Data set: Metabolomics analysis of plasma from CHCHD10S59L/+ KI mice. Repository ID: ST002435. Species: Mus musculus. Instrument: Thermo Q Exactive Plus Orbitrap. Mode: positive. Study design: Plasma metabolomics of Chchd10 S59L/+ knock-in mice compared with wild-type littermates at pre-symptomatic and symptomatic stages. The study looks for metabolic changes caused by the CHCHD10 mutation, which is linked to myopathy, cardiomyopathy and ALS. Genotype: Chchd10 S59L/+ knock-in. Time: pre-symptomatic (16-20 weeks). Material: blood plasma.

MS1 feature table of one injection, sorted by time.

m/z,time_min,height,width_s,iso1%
85.029,3.91,1.2e6,10,-
360.151,3.91,2.5e6,10,-
145.050,3.91,1.5e6,8,-
127.039,3.91,1.1e6,10,-
97.029,3.91,1.0e6,10,-
325.114,3.91,9.8e5,9,16
381.080,3.92,8.9e5,13,-
163.060,3.93,6.0e5,10,-
217.119,3.94,1.8e6,10,-
353.208,3.99,5.7e5,8,23
214.155,4.00,6.6e5,16,12
476.308,4.00,1.8e6,12,-
286.115,4.01,6.8e5,12,-
239.176,4.02,1.4e6,15,-
434.248,4.03,3.3e6,23,27
359.143,4.03,3.2e6,14,-
158.045,4.04,7.3e5,7,-
305.135,4.08,6.3e5,1,-
403.217,4.09,1.5e6,9,18
184.064,4.09,1.5e6,9,-
160.061,4.10,6.6e5,9,-
173.092,4.11,1.8e6,2,6
171.077,4.11,1.4e6,1,-
305.135,4.11,1.3e6,2,15
143.082,4.11,1.1e6,1,-
170.118,4.11,1.0e6,2,10
203.103,4.11,9.5e5,10,-
111.056,4.11,8.2e5,2,-
153.066,4.11,7.4e5,2,-
231.098,4.11,6.4e5,1,-
112.051,4.11,5.6e5,2,-
245.114,4.11,5.5e5,2,-
157.097,4.11,5.4e5,10,-
330.203,4.11,5.3e5,1,-
185.092,4.11,5.1e5,2,-
180.087,4.12,1.9e6,2,7
319.151,4.12,7.6e5,2,17
370.135,4.12,5.4e5,2,-
321.130,4.12,5.3e5,2,-
323.146,4.12,5.0e5,2,-
